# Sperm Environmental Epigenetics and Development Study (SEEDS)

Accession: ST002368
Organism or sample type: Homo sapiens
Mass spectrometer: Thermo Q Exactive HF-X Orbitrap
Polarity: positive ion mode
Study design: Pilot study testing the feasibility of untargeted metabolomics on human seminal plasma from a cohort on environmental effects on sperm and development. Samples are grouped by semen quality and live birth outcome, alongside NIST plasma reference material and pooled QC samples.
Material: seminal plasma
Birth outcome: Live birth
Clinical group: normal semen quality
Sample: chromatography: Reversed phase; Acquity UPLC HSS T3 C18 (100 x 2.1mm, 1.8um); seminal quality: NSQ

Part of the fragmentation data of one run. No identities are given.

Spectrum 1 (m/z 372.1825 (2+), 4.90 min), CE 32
Peak m/z|Relative
72.0809|999
110.0714|585
360.1732|453
156.0769|423
186.1239|372
450.2280|359
400.6935|210
127.0866|195
336.8377|179
73.0844|140
187.1273|137
449.7274|127
87.0556|126
141.1024|121
400.1910|118
391.6877|112
335.6690|111
169.0972|110
55.0545|107
157.0804|104
360.5063|103
336.1705|102

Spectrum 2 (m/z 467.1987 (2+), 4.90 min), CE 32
Peak m/z|Relative
136.0749|999
182.0819|885
110.0715|684
269.1110|437
72.0808|406
84.0806|405
431.1526|376
458.7240|354
70.0652|342
165.0540|334
129.1021|323
86.0964|264
263.1518|259
84.0446|239
280.9398|225
102.0542|223
223.1062|195
435.1757|191
389.1931|186
164.0813|179
803.2216|165
525.5026|165

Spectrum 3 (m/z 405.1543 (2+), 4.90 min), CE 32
Peak m/z|Relative
110.0707|999
129.1028|519
84.0812|418
72.0810|377
86.0965|350
156.0782|315
225.0270|242
578.4176|217
63.6081|200
84.0451|200
70.0657|198
227.1872|189

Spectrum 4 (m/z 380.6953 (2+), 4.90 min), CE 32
Peak m/z|Relative
72.0810|999
129.1026|843
70.0287|381
226.1189|364
145.0605|270
239.1501|263
240.1324|235
84.0805|211
118.0850|199
472.2429|188
173.0552|178
361.2122|164
406.7600|158
244.1309|154
397.3165|150
227.1210|146
735.4821|143
93.8129|123

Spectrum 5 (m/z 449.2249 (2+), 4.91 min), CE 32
Peak m/z|Relative
449.2254|999
72.0809|538
110.0715|405
156.0770|369
201.1236|150
335.1695|111
229.1180|92
669.3314|64
102.0551|58
183.1134|55
742.3762|54
70.0651|49
399.6940|49
267.1089|44
426.2264|42
532.2755|41
798.3784|38
239.1525|37
112.0872|35
241.1287|33
714.3838|33
335.6701|32

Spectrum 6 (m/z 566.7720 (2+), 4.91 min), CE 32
Peak m/z|Relative
566.7735|999
498.2431|430
110.0713|213
498.7417|148
186.1237|100
129.1028|70
558.2539|58
84.0807|57
84.0445|54
156.0777|47
136.0764|44
201.1235|38
558.7573|33
86.0965|33
489.7361|30
214.1178|29
433.7194|29
732.2976|27
229.1162|26
169.0970|25
973.4932|24
102.0546|22

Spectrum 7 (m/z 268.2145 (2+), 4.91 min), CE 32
Peak m/z|Relative
209.0786|999
107.0106|54
81.0700|40
99.0802|27
268.2144|25
112.1118|23
210.0847|17
201.6631|15
84.0813|15
419.3434|11
210.1736|11
52.2712|10

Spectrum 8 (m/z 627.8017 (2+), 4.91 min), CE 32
Peak m/z|Relative
627.7997|999
186.1237|683
110.0716|436
156.0772|301
214.1180|271
1041.4677|184
256.1304|174
129.1019|173
141.1026|171
618.7988|157
521.2449|153
619.2901|141
169.0975|136
127.0870|133
274.0924|124
942.4061|88
723.3616|66
813.3534|63
886.4268|60
931.4453|58
924.4139|56
943.4516|55

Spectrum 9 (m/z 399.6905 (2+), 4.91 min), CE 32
Peak m/z|Relative
399.6847|999
110.0715|960
72.0810|485
156.0765|407
390.6825|301
201.1238|202
186.1247|186
183.1135|145
391.1753|136
86.0964|135
492.7411|114
350.1324|111
335.1682|93
129.1035|82
84.0818|80
367.6874|78
70.0649|70
443.2040|70
434.2101|69
267.1101|69
102.0545|67
486.2659|67

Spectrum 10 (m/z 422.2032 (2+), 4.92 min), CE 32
Peak m/z|Relative
110.0713|999
347.1231|757
84.0444|602
136.0760|572
86.0964|457
129.1032|444
182.0814|422
392.5839|279
101.0700|270
127.4040|266
90.0961|257
72.8823|239
72.0813|232

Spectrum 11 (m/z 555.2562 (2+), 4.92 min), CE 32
Peak m/z|Relative
110.0714|999
201.1235|901
186.1237|848
84.0445|572
130.0499|412
86.0966|386
147.0766|343
897.4458|304
214.1188|289
141.1024|281
156.0766|278
692.0253|239
798.3760|209
101.0712|205
229.1198|202
653.3445|198
129.1020|193
655.0208|165
649.3498|159
84.0806|157
547.2725|156
449.2310|148

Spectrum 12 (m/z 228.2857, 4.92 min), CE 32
Peak m/z|Relative
116.0706|999
86.0964|505
70.0652|85
